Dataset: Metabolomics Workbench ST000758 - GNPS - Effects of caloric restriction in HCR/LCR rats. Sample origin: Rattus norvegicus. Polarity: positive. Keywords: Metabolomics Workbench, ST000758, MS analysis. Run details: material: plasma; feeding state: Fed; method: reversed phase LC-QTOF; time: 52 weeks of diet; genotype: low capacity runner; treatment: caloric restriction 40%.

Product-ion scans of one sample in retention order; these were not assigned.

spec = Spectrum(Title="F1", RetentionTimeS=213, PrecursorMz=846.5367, ions=[
    (184.0724,11),
    (456.3821,1),
    (496.3364,1),
    (660.4265,1),
    (663.4894,1),
    (663.5289,1),
    (786.5309,1),
    (810.5086,1),
    (810.5450,1),
    (828.5234,15),
    (846.5366,100)
])

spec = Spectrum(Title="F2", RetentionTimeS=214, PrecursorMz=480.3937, ions=[
    (88.1145,89),
    (89.1161,43),
    (133.0887,21),
    (177.0861,19),
    (184.0727,30),
    (223.0639,18),
    (281.0483,37),
    (355.0725,41),
    (417.3730,15),
    (422.3311,10),
    (445.3665,66),
    (463.2218,16),
    (463.3847,100),
    (463.4109,69)
])

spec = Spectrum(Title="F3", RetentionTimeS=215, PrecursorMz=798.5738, ions=[
    (113.1332,1),
    (149.0229,13),
    (167.0338,4),
    (184.0728,21),
    (261.1467,3),
    (279.1589,6),
    (390.0772,1),
    (391.2845,66),
    (408.3128,3),
    (762.5333,1),
    (780.5529,100),
    (798.5622,43)
])

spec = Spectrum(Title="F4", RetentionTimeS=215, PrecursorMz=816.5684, ions=[
    (184.0734,15),
    (185.0769,2),
    (413.2815,2),
    (665.2504,2),
    (756.6249,1),
    (780.5419,9),
    (780.5737,2),
    (781.4538,1),
    (781.5248,1),
    (798.4961,3),
    (798.5527,31),
    (798.6082,2),
    (799.3267,1),
    (816.5679,100)
])

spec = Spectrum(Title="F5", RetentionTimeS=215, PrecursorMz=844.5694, ions=[
    (184.0718,56),
    (184.0988,5),
    (219.1699,7),
    (454.2847,8),
    (661.4591,8),
    (686.4536,10),
    (785.4669,37),
    (808.5650,35),
    (826.5285,100),
    (826.5549,17),
    (826.5764,70)
])

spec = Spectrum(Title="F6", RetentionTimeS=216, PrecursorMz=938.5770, ions=[
    (119.0887,3),
    (133.0641,2),
    (307.1164,2),
    (397.1934,6),
    (397.2176,3),
    (411.1721,2),
    (529.5790,2),
    (531.2728,100),
    (531.3738,5),
    (548.2943,11),
    (876.5060,7),
    (876.5414,2),
    (878.4877,4),
    (938.5645,19)
])

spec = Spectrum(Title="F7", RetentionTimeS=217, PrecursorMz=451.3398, ions=[
    (59.0629,71),
    (60.0643,9),
    (117.0715,5),
    (184.0759,13),
    (198.9848,4),
    (224.9176,4),
    (258.9582,4),
    (284.9437,5),
    (349.3206,5),
    (391.2945,13),
    (392.2822,11),
    (409.1805,5),
    (433.4044,7),
    (451.3414,100)
])

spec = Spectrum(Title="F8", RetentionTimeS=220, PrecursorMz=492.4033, ions=[
    (60.0828,3),
    (100.1117,2),
    (102.1281,100),
    (113.0946,3),
    (251.0464,10),
    (307.1098,15),
    (363.1703,30),
    (383.0397,1),
    (419.2314,19),
    (432.1865,1),
    (475.2945,39),
    (492.4017,45)
])

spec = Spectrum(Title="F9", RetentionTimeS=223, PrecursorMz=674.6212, ions=[
    (267.1248,4),
    (316.3215,12),
    (365.3229,100),
    (367.3442,4),
    (369.3553,16),
    (385.3575,6),
    (527.3002,14),
    (545.3029,5),
    (614.1785,47),
    (616.1747,4),
    (657.3216,4),
    (657.4392,12),
    (657.4682,6),
    (674.6180,24)
])

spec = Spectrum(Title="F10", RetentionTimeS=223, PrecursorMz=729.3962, ions=[
    (59.0639,4),
    (184.0687,2),
    (339.2474,1),
    (371.2511,1),
    (381.3107,1),
    (413.2755,2),
    (511.3009,1),
    (549.3113,1),
    (584.8536,2),
    (609.3278,2),
    (625.1924,3),
    (669.3679,2),
    (729.3970,100)
])

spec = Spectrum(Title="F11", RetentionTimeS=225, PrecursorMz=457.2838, ions=[
    (155.0321,5),
    (173.0444,15),
    (285.1655,16),
    (323.2283,43),
    (337.2422,19),
    (341.2365,25),
    (345.1548,10),
    (355.2439,15),
    (397.2905,75),
    (397.3138,8),
    (401.2261,29),
    (415.3064,27),
    (440.3375,3),
    (457.2805,100)
])

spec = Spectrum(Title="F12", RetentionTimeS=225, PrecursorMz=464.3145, ions=[
    (74.0984,5),
    (83.0497,2),
    (181.0221,12),
    (267.2702,2),
    (404.3538,2),
    (423.3248,14),
    (428.3809,2),
    (441.3305,3),
    (441.3468,2),
    (446.3915,8),
    (447.2839,100),
    (464.3128,27)
])

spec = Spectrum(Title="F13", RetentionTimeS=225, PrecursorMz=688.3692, ions=[
    (149.0218,39),
    (167.0316,16),
    (279.1608,14),
    (285.1654,16),
    (391.2809,63),
    (393.2115,12),
    (431.2321,49),
    (511.2538,11),
    (549.2657,11),
    (551.2868,55),
    (635.5303,12),
    (671.3366,97),
    (671.3703,12),
    (688.3621,100)
])

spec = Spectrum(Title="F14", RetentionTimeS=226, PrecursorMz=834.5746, ions=[
    (219.1739,3),
    (336.1914,4),
    (498.2962,3),
    (554.3586,3),
    (576.2685,11),
    (632.3314,12),
    (660.3986,6),
    (688.3936,8),
    (705.4225,4),
    (716.4620,4),
    (761.4807,16),
    (772.5247,4),
    (817.5452,100),
    (834.5730,31)
])

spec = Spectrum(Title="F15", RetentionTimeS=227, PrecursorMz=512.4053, ions=[
    (89.0618,11),
    (122.0835,7),
    (133.0643,14),
    (133.0866,8),
    (177.0896,100),
    (239.1500,8),
    (327.1855,48),
    (327.2127,9),
    (347.3001,9),
    (467.3683,8),
    (477.3510,5),
    (477.4250,19),
    (495.3617,8),
    (495.3885,13)
])

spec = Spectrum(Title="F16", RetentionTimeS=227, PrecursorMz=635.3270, ions=[
    (163.1093,4),
    (219.1770,4),
    (223.0545,4),
    (228.1942,2),
    (279.1142,2),
    (335.1697,11),
    (361.0835,3),
    (467.1346,11),
    (478.3259,4),
    (506.3611,3),
    (523.1972,20),
    (579.2588,14),
    (579.2831,8),
    (635.3215,100)
])

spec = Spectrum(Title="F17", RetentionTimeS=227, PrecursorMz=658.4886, ions=[
    (133.0659,1),
    (133.0846,1),
    (177.0911,23),
    (177.1161,1),
    (268.1270,1),
    (383.3303,1),
    (391.2915,1),
    (459.2481,5),
    (658.4866,100)
])

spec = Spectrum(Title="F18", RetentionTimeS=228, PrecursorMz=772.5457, ions=[
    (184.0731,22),
    (413.2599,2),
    (414.2738,2),
    (754.5368,100),
    (772.5471,59)
])

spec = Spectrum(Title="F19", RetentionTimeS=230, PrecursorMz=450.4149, ions=[
    (59.0629,64),
    (60.0656,10),
    (89.0578,5),
    (133.0896,5),
    (141.1284,5),
    (151.0952,14),
    (341.0551,5),
    (347.3171,100),
    (377.0907,5),
    (415.3234,4),
    (415.3633,9),
    (433.3852,30),
    (433.4254,4),
    (450.4094,47)
])

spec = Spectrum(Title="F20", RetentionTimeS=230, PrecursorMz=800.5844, ions=[
    (149.0226,5),
    (150.0268,2),
    (184.0725,30),
    (185.0762,1),
    (279.1563,2),
    (391.2845,11),
    (392.2858,18),
    (393.2935,10),
    (410.2497,1),
    (632.4236,9),
    (764.5562,50),
    (782.5627,100),
    (797.9769,2),
    (800.5724,99)
])

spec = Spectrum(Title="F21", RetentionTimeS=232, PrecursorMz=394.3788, ions=[
    (58.0753,6),
    (59.0625,100),
    (89.0597,3),
    (133.0850,6),
    (149.0246,11),
    (150.0276,13),
    (151.0286,14),
    (152.0293,9),
    (169.0375,4),
    (195.1214,14),
    (281.1635,3),
    (341.3163,3),
    (377.3282,18),
    (394.3777,61)
])

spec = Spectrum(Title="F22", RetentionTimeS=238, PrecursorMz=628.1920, ions=[
    (223.0630,22),
    (266.9978,12),
    (281.0502,16),
    (285.0103,4),
    (297.0799,8),
    (341.0200,14),
    (355.0706,78),
    (359.0278,5),
    (371.1024,100),
    (429.0872,13),
    (445.1195,25),
    (593.1558,7),
    (611.3328,6),
    (628.1926,66)
])

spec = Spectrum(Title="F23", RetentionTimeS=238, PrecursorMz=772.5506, ions=[
    (184.0731,27),
    (754.5360,100),
    (772.5463,86)
])

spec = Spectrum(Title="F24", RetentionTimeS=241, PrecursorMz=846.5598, ions=[
    (184.0728,19),
    (391.2844,1),
    (439.3431,2),
    (456.3693,1),
    (663.4960,1),
    (787.4783,2),
    (828.5497,89),
    (846.5549,100)
])

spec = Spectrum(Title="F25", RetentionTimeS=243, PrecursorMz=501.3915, ions=[
    (189.0892,5),
    (191.1067,2),
    (201.0865,3),
    (205.0856,23),
    (217.0887,13),
    (223.0958,10),
    (429.3622,2),
    (441.1064,2),
    (441.2843,4),
    (441.3347,3),
    (483.3806,67),
    (483.4182,5),
    (484.3076,5),
    (501.3916,100)
])

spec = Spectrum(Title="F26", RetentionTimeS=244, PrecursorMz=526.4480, ions=[
    (59.0627,21),
    (88.1134,100),
    (133.0840,21),
    (136.0629,17),
    (177.1135,15),
    (184.0722,19),
    (327.2022,85),
    (411.2655,10),
    (473.4272,8),
    (491.4495,8),
    (508.2896,9),
    (509.3561,9),
    (509.4101,44),
    (509.4612,9)
])

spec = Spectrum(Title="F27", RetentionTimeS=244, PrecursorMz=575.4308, ions=[
    (135.1164,5),
    (172.0966,9),
    (175.1452,4),
    (205.1935,4),
    (207.0806,5),
    (243.2113,4),
    (368.1823,5),
    (368.3484,8),
    (369.3510,100),
    (383.3502,9),
    (411.0120,4),
    (413.2593,5),
    (557.4656,6),
    (558.3688,4)
])

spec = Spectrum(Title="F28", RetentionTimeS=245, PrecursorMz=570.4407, ions=[
    (133.0631,4),
    (133.0807,1),
    (177.0902,47),
    (368.3512,1),
    (371.2055,10),
    (371.2374,2),
    (383.3289,3),
    (489.4698,2),
    (517.4481,2),
    (517.4786,1),
    (535.4742,2),
    (553.3906,1),
    (568.6254,2),
    (570.4384,100)
])

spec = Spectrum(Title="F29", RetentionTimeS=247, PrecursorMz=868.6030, ions=[
    (184.0727,16),
    (185.0772,1),
    (478.3829,1),
    (685.4731,3),
    (702.4596,1),
    (740.5204,1),
    (742.4955,1),
    (808.5066,1),
    (809.4547,1),
    (809.4829,1),
    (830.5673,1),
    (832.5774,61),
    (850.5883,66),
    (868.5977,100)
])

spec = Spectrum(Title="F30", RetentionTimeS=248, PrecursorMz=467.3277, ions=[
    (137.1288,2),
    (149.0224,10),
    (155.1056,2),
    (175.0147,24),
    (231.0777,13),
    (279.1507,2),
    (292.8416,3),
    (347.0003,2),
    (347.2935,4),
    (355.1991,31),
    (358.0500,5),
    (407.1670,5),
    (411.2675,100),
    (444.3747,1)
])
